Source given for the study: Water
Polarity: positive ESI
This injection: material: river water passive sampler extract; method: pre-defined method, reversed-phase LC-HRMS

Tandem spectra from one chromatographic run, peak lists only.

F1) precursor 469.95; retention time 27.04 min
high, >33%: m/z 441.2956
mid, 8-33%: m/z 315.1594,439.2101,442.3047,443.1849,443.2056,443.3061,457.3217,457.3457,459.1728
low, <8%: m/z 57.0682,164.9188,184.8890,327.0803

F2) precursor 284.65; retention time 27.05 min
high, >33%: m/z 57.0672,57.0693,71.0834,81.0681,88.0727,102.0883,201.0457,250.9648,266.9936,266.9982,267.0028,268.0015,279.0898,279.0945

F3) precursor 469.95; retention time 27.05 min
high, >33%: m/z 441.2926
mid, 8-33%: m/z 439.2043,442.2988,443.3209
low, <8%: m/z 57.0661,164.9206,184.8871,315.1570,316.1596,327.0803,383.1371,443.1967,457.3427,459.1789

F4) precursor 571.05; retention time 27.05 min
high, >33%: m/z 522.5953
mid, 8-33%: m/z 133.0818,164.9170,184.8871,499.2365,523.5906,523.6098,531.2473,531.3768,533.2812,534.2802,547.2234,549.4489,559.3649

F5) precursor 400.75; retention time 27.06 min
high, >33%: m/z 57.0693,109.0981,164.9170,184.8871,283.2586,283.2657,311.2886,311.2961,327.0753,327.0854,385.2311,385.2393,386.9357,399.1840

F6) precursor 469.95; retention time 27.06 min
high, >33%: m/z 441.3015
mid, 8-33%: m/z 133.0851,442.3018,443.2115,443.3061,443.3327,459.1819
low, <8%: m/z 315.1544,327.0778,383.1371,439.2014,443.1997,457.3307,457.3487

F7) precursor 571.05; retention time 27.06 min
high, >33%: m/z 522.5920,523.6066
mid, 8-33%: m/z 164.9206,184.8890,355.0691,513.3906,531.2312,531.2441,531.3250,533.2812,545.3466,547.2267,549.4357,561.3787

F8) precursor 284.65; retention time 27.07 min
high, >33%: m/z 57.0682,57.0725,71.0846,88.0767,102.0897,109.0981,201.0417,201.0477,250.9603,250.9670,266.9913,266.9982,279.0875,279.0922

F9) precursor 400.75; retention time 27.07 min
high, >33%: m/z 57.0682,109.0995,109.1025,164.9206,283.2563,283.2610,283.2728,311.2936,327.0753,385.2283,385.2366,385.2448,386.9357,399.1840

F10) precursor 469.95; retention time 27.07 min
high, >33%: m/z 441.2956
mid, 8-33%: m/z 439.1955,442.3047,443.3032
low, <8%: m/z 184.8890,315.1520,327.0727,383.1399,441.3251,443.1997,443.3475,457.3307,457.3517,459.1789

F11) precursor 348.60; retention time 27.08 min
high, >33%: m/z 210.1087,326.9612,326.9662,326.9764,327.0703,327.0779,327.9620,327.9697
mid, 8-33%: m/z 57.0661,109.0966,210.1169,327.0855,328.9594,328.9670

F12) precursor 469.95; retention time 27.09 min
high, >33%: m/z 441.2957
mid, 8-33%: m/z 442.3019,443.3092
low, <8%: m/z 164.9171,184.8853,315.1595,327.0728,369.1195,383.1373,439.2044,443.2087,457.3279,457.3489,459.1760

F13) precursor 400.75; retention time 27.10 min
high, >33%: m/z 164.9189,184.8872,283.2611,283.2658,311.2962,327.0728,327.0906,385.2230,385.2340,385.2395,385.2505,386.9221,386.9331,399.1785

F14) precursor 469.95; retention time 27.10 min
high, >33%: m/z 441.2987
mid, 8-33%: m/z 184.8872,315.1521,327.0804,439.2015,442.3049,443.2028,443.2974,443.3092,457.3339,459.1790
low, <8%: m/z 57.0704,383.1373,443.1762

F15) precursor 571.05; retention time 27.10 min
high, >33%: m/z 89.0583,133.0819,177.1084,327.1973,522.5955,522.6083,523.6004,533.2750,533.2814
mid, 8-33%: m/z 89.0530,164.9153,523.6100,531.2443,549.4392

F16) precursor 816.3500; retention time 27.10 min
high, >33%: m/z 678.4310,679.4443,741.4564,742.4621,791.4763
mid, 8-33%: m/z 649.3909,679.4589,680.4326,685.4512,687.4705,723.3917,723.4068,743.4569,792.4718

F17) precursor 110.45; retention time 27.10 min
high, >33%: m/z 55.0534,58.0631,62.9285,65.0373,67.0531,77.0370,79.0522,91.0539
mid, 8-33%: m/z 51.0220,53.0369,64.9252,69.0693,80.9721,93.0431

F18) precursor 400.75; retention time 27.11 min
high, >33%: m/z 57.0683,95.0854,164.9189,283.2611,283.2682,311.2863,311.2962,327.0805,385.2285,385.2368,385.2423,386.9332,399.1702,399.1758

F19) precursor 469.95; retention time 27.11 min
high, >33%: m/z 441.2988,442.2990
mid, 8-33%: m/z 443.2088,443.3093,457.3370,459.1821
low, <8%: m/z 57.0683,164.9189,315.1546,327.0780,383.1483,439.1927,457.3189,457.3520

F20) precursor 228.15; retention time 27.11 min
high, >33%: m/z 55.0513,55.0534,57.0672,57.0693,67.0519,69.0682,77.0357,77.0382,79.0522,95.0840,107.0840,190.9973,207.0312,215.1237

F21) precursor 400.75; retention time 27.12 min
high, >33%: m/z 57.0693,109.1010,184.8872,184.8930,283.2588,283.2659,311.2913,311.2962,327.0729,327.0856,385.2202,385.2368,385.2451,399.1730

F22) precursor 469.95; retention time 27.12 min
high, >33%: m/z 441.2988
mid, 8-33%: m/z 441.2722,442.3049,443.3004,443.3123,457.3400,459.1851
low, <8%: m/z 164.9153,315.1571,327.0830,439.2075,443.1911,443.2059,443.3359

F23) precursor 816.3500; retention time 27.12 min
high, >33%: m/z 678.4312,679.4407,741.4451,742.4584,791.4764,792.4838
mid, 8-33%: m/z 678.4567,694.4041,699.4702,701.4318,723.3956,743.4494,761.6025,793.4800

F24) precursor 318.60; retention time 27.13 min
high, >33%: m/z 57.0683,135.0421,161.0942,161.0978,311.1600,311.2863,311.2937,312.3200,312.3250,312.3398,312.3448,312.3572,312.3696
mid, 8-33%: m/z 312.3746

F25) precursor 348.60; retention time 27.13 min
high, >33%: m/z 55.0524,57.0672,57.0693,73.0450,81.0694,95.0826,210.1067,210.1149,326.9586,326.9637,326.9688,327.0729,327.0805,327.9621

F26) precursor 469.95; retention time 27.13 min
high, >33%: m/z 441.2958,442.3020
mid, 8-33%: m/z 439.2045,441.3253,443.3152,457.3489,459.1911
low, <8%: m/z 57.0693,164.9225,184.8853,327.0805,443.1822,443.2058,457.3189

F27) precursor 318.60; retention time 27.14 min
high, >33%: m/z 57.0683,135.0421,161.0942,161.1013,311.1625,312.3225,312.3274,312.3349,312.3448,312.3522,312.3597,312.3647
mid, 8-33%: m/z 311.2937,312.3126

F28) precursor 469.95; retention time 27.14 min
high, >33%: m/z 441.2987
mid, 8-33%: m/z 327.0805,442.2961,443.3004,443.3300,459.1761
low, <8%: m/z 57.0693,164.9189,184.8834,315.1596,439.1986,443.1911,444.3207,457.3279

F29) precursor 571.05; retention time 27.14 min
high, >33%: m/z 133.0835,522.5923,523.6133,533.2783
mid, 8-33%: m/z 164.9207,177.1103,327.1998,371.2208,371.2371,531.2411,531.2573,545.3502,545.3895,549.4393

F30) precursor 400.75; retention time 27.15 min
high, >33%: m/z 57.0683,81.0669,145.0988,164.9171,184.8834,283.2635,311.3012,327.0704,383.3160,385.2341,386.9277,399.1815
mid, 8-33%: m/z 326.9688,369.1250

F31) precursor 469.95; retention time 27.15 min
high, >33%: m/z 441.2988
mid, 8-33%: m/z 439.2075,442.2902,442.3020,443.2975,443.3152
low, <8%: m/z 57.0693,184.8892,315.1546,441.2722,443.1616,443.2029,457.3370,459.1701

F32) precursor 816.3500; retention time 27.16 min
high, >33%: m/z 791.4764,792.4680
mid, 8-33%: m/z 678.4385,741.4566,793.4761,807.4445
low, <8%: m/z 489.2563,663.4611,679.4261,679.4481,680.4474,742.4584,794.4808,808.4301

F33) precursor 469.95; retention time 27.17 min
high, >33%: m/z 441.2958
mid, 8-33%: m/z 442.3050,443.3034,459.1822
low, <8%: m/z 57.0704,164.9189,184.8872,327.0805,383.1484,439.1957,443.2000,443.3271,457.3220,457.3460

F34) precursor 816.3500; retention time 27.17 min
high, >33%: m/z 791.4764,792.4838
mid, 8-33%: m/z 793.4880
low, <8%: m/z 663.4683,677.4662,678.4422,679.4517,680.4327,723.4108,741.4451,791.4330,794.4808,807.4484,808.4460

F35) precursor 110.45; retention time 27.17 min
high, >33%: m/z 55.0524,58.0641,62.9274,65.0361,67.0519,77.0370,79.0522,91.0526
mid, 8-33%: m/z 51.0220,53.0380,64.9264,80.9709,80.9734,93.0432

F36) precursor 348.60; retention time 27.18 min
high, >33%: m/z 73.0438,210.1068,210.1109,326.9588,326.9664,327.0755,327.0806
mid, 8-33%: m/z 57.0672,57.0693,203.0553,210.1007,326.9537,327.9622,327.9749

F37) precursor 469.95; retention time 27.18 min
high, >33%: m/z 441.2960
mid, 8-33%: m/z 327.0755,439.1988,442.3021,443.1912,443.3036,443.3213,457.3281
low, <8%: m/z 184.8873,315.1497,441.3225,443.2031,459.1672,459.1853

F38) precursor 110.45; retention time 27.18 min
high, >33%: m/z 55.0534,58.0641,62.9285,65.0373,67.0531,77.0370,79.0522,91.0526
mid, 8-33%: m/z 51.0220,57.0312,64.9252,69.0425,80.9721,93.0432

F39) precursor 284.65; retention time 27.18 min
high, >33%: m/z 57.0683,57.0715,69.0670,69.0694,71.0823,88.0728,89.0583,102.0912,201.0419,250.9628,250.9717,266.9915,267.0007,279.0901

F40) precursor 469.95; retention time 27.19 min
high, >33%: m/z 441.2989
mid, 8-33%: m/z 442.3051,443.3094,457.3221,459.1763
low, <8%: m/z 57.0672,184.8911,315.1572,327.0806,383.1430,439.1958,443.2060,443.3242,457.3551

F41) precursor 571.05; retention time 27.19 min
high, >33%: m/z 133.0787,133.0836,177.1066,327.1949,415.2400,522.5989,522.6053,523.5910,523.5975,523.6039,533.2623,533.2720,533.2817
mid, 8-33%: m/z 533.2914

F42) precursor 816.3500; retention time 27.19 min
high, >33%: m/z 791.4727,792.4801
mid, 8-33%: m/z 793.4802
low, <8%: m/z 723.3921,741.4683,793.5237,794.4771,807.4367,807.4726,808.4582

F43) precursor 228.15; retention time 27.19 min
high, >33%: m/z 55.0534,55.0555,57.0683,69.0694,77.0370,79.0510,81.0669,81.0695,91.0539,109.0996,191.0013,207.0314,215.1217,215.1259

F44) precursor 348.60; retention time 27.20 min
high, >33%: m/z 57.0683,73.0450,109.0996,210.1089,326.9664,327.0781
mid, 8-33%: m/z 73.0486,203.0493,266.9939,327.9648,327.9699,328.0843,328.9570,328.9647

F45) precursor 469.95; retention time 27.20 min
high, >33%: m/z 441.2931
mid, 8-33%: m/z 81.0682,184.8854,442.3051,443.1795,443.3066,443.3332,457.3252,457.3432,457.3552,459.1763
low, <8%: m/z 327.0756,383.1403,439.2047

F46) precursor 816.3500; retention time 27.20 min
high, >33%: m/z 791.4689,792.4763
mid, 8-33%: m/z 793.4764
low, <8%: m/z 489.2441,651.3890,678.4315,761.5912,807.4448,808.4464,809.4525

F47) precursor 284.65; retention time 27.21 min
high, >33%: m/z 57.0683,69.0682,71.0835,83.0839,88.0741,88.0768,102.0898,201.0419,201.0459,250.9650,266.9916,266.9985,279.0878,279.0924

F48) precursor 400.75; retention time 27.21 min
high, >33%: m/z 184.8854,184.8892,283.2542,283.2589,283.2684,311.2989,327.0731,327.0807,327.0858,385.2287,385.2370,399.1788,399.2405,399.2489

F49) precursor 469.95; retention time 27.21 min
high, >33%: m/z 441.2960
mid, 8-33%: m/z 327.0781,439.2077,442.2993,443.3066,443.3302,457.3222,459.1673
low, <8%: m/z 85.1011,164.9190,184.8854,315.1548,383.1430,443.2002

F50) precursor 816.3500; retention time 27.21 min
high, >33%: m/z 791.4728,792.4724
mid, 8-33%: m/z 793.4764
low, <8%: m/z 489.2472,650.3898,679.4374,685.4186,699.4779,723.3959,767.4756,792.5237,807.4488,808.4503

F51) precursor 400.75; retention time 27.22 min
high, >33%: m/z 57.0694,73.0462,164.9190,184.8873,283.2613,283.2660,311.2914,311.2964,327.0705,327.0832,385.2232,385.2315,385.2397,399.2462

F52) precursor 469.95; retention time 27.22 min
high, >33%: m/z 441.2990
mid, 8-33%: m/z 327.0782,442.3081,443.3125,443.3273,457.3282,459.1764
low, <8%: m/z 164.9190,184.8873,315.1548,383.1458,439.2077,443.1943,443.2918

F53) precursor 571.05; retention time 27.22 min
high, >33%: m/z 522.5862,522.5958,522.6119,531.2415,533.2786,533.2883
mid, 8-33%: m/z 164.9190,184.8931,513.3879,523.5911,531.3936,533.2721,547.2404,551.4948

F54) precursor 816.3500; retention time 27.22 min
high, >33%: m/z 791.4729,792.4724
mid, 8-33%: m/z 793.4844
low, <8%: m/z 489.2441,651.4070,679.4374,685.4407,723.3998,783.5703,784.5805,794.4733,807.4448,808.4344,808.4584

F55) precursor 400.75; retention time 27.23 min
high, >33%: m/z 71.0835,109.0982,184.8873,283.2613,311.2914,327.0655,327.0705,327.0807,385.2232,385.2315,385.2370,386.9279,386.9362,399.1732

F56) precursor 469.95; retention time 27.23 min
high, >33%: m/z 441.2961
mid, 8-33%: m/z 439.2047,442.2963,443.3125,443.3332,457.3222,459.1794
low, <8%: m/z 164.9172,184.8892,315.1548,327.0705,383.1348,443.1913,443.2091

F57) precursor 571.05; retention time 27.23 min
high, >33%: m/z 184.8873,513.3816,522.5958,523.5847,523.6040,533.2818,547.2338
mid, 8-33%: m/z 164.9154,523.3695,531.2447,533.2494,543.2839,547.2207,559.2858

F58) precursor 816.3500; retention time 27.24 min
high, >33%: m/z 791.4689,792.4684
mid, 8-33%: m/z 793.4646,793.4883
low, <8%: m/z 650.3648,679.4301,679.4521,685.4333,699.4780,713.4850,723.4073,794.4891,807.4448,808.4424

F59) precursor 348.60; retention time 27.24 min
high, >33%: m/z 57.0694,210.1070,210.1110,210.1171,326.9539,326.9641,326.9692,327.9573,327.9624,327.9701,328.9572,328.9648,328.9699
mid, 8-33%: m/z 327.0783

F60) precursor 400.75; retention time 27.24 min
high, >33%: m/z 57.0683,95.0855,109.1026,184.8893,200.8629,283.2591,311.2867,327.0758,385.2344,385.2868,386.9308,399.1734,399.2071,399.2436

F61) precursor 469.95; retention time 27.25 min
high, >33%: m/z 441.2992
mid, 8-33%: m/z 439.1962,442.3025,443.3275,457.3375,459.1796
low, <8%: m/z 184.8855,315.1550,327.0783,383.1268,443.1768,443.2004,444.3123

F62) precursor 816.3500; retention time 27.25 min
high, >33%: m/z 791.4694,792.4728
mid, 8-33%: m/z 355.0618,650.3759,651.3895,723.4190,793.4531,793.4769,793.5085,807.4492
low, <8%: m/z 655.3293,660.4279,691.5187,783.5629

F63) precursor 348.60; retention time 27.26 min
high, >33%: m/z 57.0673,57.0694,73.0439,203.0454,210.1110,326.9514,326.9666,326.9742,327.9624
mid, 8-33%: m/z 109.0982,266.9940,327.0707,327.0783,328.9597

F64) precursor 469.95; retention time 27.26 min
high, >33%: m/z 441.2963
mid, 8-33%: m/z 383.1378,442.3054,443.3127
low, <8%: m/z 142.9375,164.9191,184.8855,315.1599,327.0809,439.1991,443.1945,457.3434,459.1736

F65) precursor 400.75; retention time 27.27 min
high, >33%: m/z 57.0683,73.0438,81.0669,109.0982,184.8874,283.2613,311.2940,327.0757,327.0833,385.2315,385.2371,385.2453,386.9334,399.2462

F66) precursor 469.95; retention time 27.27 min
high, >33%: m/z 441.2961
mid, 8-33%: m/z 315.1548,442.2993,443.3067,443.3185,459.1824
low, <8%: m/z 184.8874,327.0782,439.1931,441.3315,443.1766,443.2003,443.2948,457.3283

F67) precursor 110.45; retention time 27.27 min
high, >33%: m/z 55.0535,58.0631,62.9275,65.0373,67.0531,77.0382,79.0522,91.0513
mid, 8-33%: m/z 51.0210,64.9253,69.0425,80.9709,93.0418,93.0459

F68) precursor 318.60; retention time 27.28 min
high, >33%: m/z 57.0683,135.0406,135.0455,161.0943,311.1602,311.2940,312.3277,312.3401,312.3475,312.3549,312.3624
mid, 8-33%: m/z 98.9848,109.0997,311.1677

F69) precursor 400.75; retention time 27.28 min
high, >33%: m/z 67.0508,67.0531,109.0967,232.0863,283.2661,311.2940,327.0706,327.0782,327.0858,369.1225,385.2343,386.9307,386.9362,399.2462

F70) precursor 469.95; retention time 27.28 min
high, >33%: m/z 441.2961
mid, 8-33%: m/z 442.2993,443.3008,459.1704
low, <8%: m/z 57.0683,85.0986,184.8874,315.1573,327.0706,383.1349,439.2019,443.1855,443.2150,457.3403

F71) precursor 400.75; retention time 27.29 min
high, >33%: m/z 57.0683,73.0439,109.1012,164.9173,184.8874,200.8570,283.2614,311.2891,327.0808,383.3246,385.2289,386.9281,399.1762,399.2407

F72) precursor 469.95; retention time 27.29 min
high, >33%: m/z 441.2992
mid, 8-33%: m/z 327.0758,442.3054,443.1916,443.3098,457.3254,457.3464,459.1736
low, <8%: m/z 57.0662,315.1525,383.1378,439.1932,439.2167,465.3276

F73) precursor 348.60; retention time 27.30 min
high, >33%: m/z 57.0683,98.9807,98.9849,149.0228,210.1029,210.1070,210.1110,210.1151,326.9615,326.9666,327.0758,327.0808,328.9623,328.9674

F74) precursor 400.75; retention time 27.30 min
high, >33%: m/z 184.8817,184.8893,283.2567,283.2614,311.2916,311.2966,327.0758,327.0808,327.0859,385.2289,385.2344,385.2400,386.9308,386.9419

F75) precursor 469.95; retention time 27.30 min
high, >33%: m/z 441.2963
mid, 8-33%: m/z 184.8874,439.2050,442.2965,443.2093,443.3186,459.1856
low, <8%: m/z 133.0821,149.0211,200.8570,315.1500,327.0834,457.3374

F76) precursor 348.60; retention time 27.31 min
high, >33%: m/z 57.0682,67.0519,210.1067,210.1107,326.9636,327.0804,327.9645,328.9618
mid, 8-33%: m/z 73.0437,81.0669,326.9763,327.0652,327.9594,340.3896

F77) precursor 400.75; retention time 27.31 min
high, >33%: m/z 73.0449,109.0995,149.0192,149.0260,283.2610,283.2681,311.2912,327.0702,327.0779,327.0829,385.2256,385.2311,385.2394,399.2486

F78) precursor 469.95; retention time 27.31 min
high, >33%: m/z 441.2956
mid, 8-33%: m/z 442.3018,443.3091
low, <8%: m/z 57.0672,184.8853,200.8626,315.1520,327.0753,383.1454,439.1926,443.1998,457.3248,457.3518,459.1729

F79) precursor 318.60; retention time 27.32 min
high, >33%: m/z 135.0421,161.0941,161.0977,312.3149,312.3224,312.3273,312.3422,312.3521,312.3596,312.3645
mid, 8-33%: m/z 57.0661,57.0682,311.2912,313.3304

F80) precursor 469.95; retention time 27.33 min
high, >33%: m/z 441.2956
mid, 8-33%: m/z 327.0702,383.1372,442.2989,443.2027,443.3269,459.1759
low, <8%: m/z 57.0672,164.9171,184.8891,439.1867,439.2132,441.3251,457.3278

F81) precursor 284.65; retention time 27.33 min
high, >33%: m/z 55.0544,57.0661,57.0693,71.0846,81.0681,88.0727,102.0883,201.0437,201.0497,250.9648,250.9693,266.9914,266.9983,279.0899

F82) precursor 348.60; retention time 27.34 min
high, >33%: m/z 57.0682,95.0826,203.0531,210.1046,210.1087,210.1148,326.9662,327.0703,327.0753,327.0779,327.9645,327.9721,328.9619,331.2088

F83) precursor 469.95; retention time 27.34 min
high, >33%: m/z 441.2986
mid, 8-33%: m/z 442.2989,443.3062,443.3358
low, <8%: m/z 164.9207,184.8833,184.8929,200.8547,315.1570,327.0753,439.2014,443.2028,457.3608,459.1790

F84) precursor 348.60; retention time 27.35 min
high, >33%: m/z 57.0693,184.8853,210.1026,210.1067,210.1128,326.9636,327.0753,327.0829,327.9645,328.9542
mid, 8-33%: m/z 81.0706,203.0491,327.9696,328.9619

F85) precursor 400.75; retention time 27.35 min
high, >33%: m/z 57.0693,73.0450,109.0995,164.9189,184.8853,200.8607,232.0925,283.2610,311.2961,327.0779,385.2367,386.9248,387.9333,399.1757

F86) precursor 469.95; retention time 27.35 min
high, >33%: m/z 441.2957
mid, 8-33%: m/z 57.0672,442.3018,443.3092,443.3210,459.1760
low, <8%: m/z 184.8872,315.1520,327.0804,439.2073,443.2028,443.2175,457.3218,457.3518

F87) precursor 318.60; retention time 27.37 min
high, >33%: m/z 57.0672,135.0422,161.0925,311.1626,311.2939,311.2988,312.3201,312.3251,312.3350,312.3424,312.3474,312.3598,312.3672
mid, 8-33%: m/z 313.3605

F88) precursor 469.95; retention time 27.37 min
high, >33%: m/z 441.2960
mid, 8-33%: m/z 439.1959,442.3022,443.3272
low, <8%: m/z 85.0985,164.9190,184.8892,315.1572,327.0857,383.1348,443.2060,443.3095,457.3341,459.1733

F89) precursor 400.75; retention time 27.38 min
high, >33%: m/z 57.0693,71.0858,73.0450,109.0981,164.9171,184.8853,283.2610,311.2937,327.0677,327.0830,385.2257,385.2394,386.9276,399.1729

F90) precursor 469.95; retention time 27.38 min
high, >33%: m/z 441.2957
mid, 8-33%: m/z 184.8834,442.2989,443.2057,443.3151
low, <8%: m/z 164.9171,327.0753,383.1427,439.2044,443.1851,443.3447,457.3398,459.1639,459.1880

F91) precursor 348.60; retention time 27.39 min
high, >33%: m/z 57.0672,57.0693,73.0462,123.1138,210.1067,210.1108,326.9535,326.9637,326.9687,327.0677,327.0779,327.9620,328.9542
mid, 8-33%: m/z 327.9671
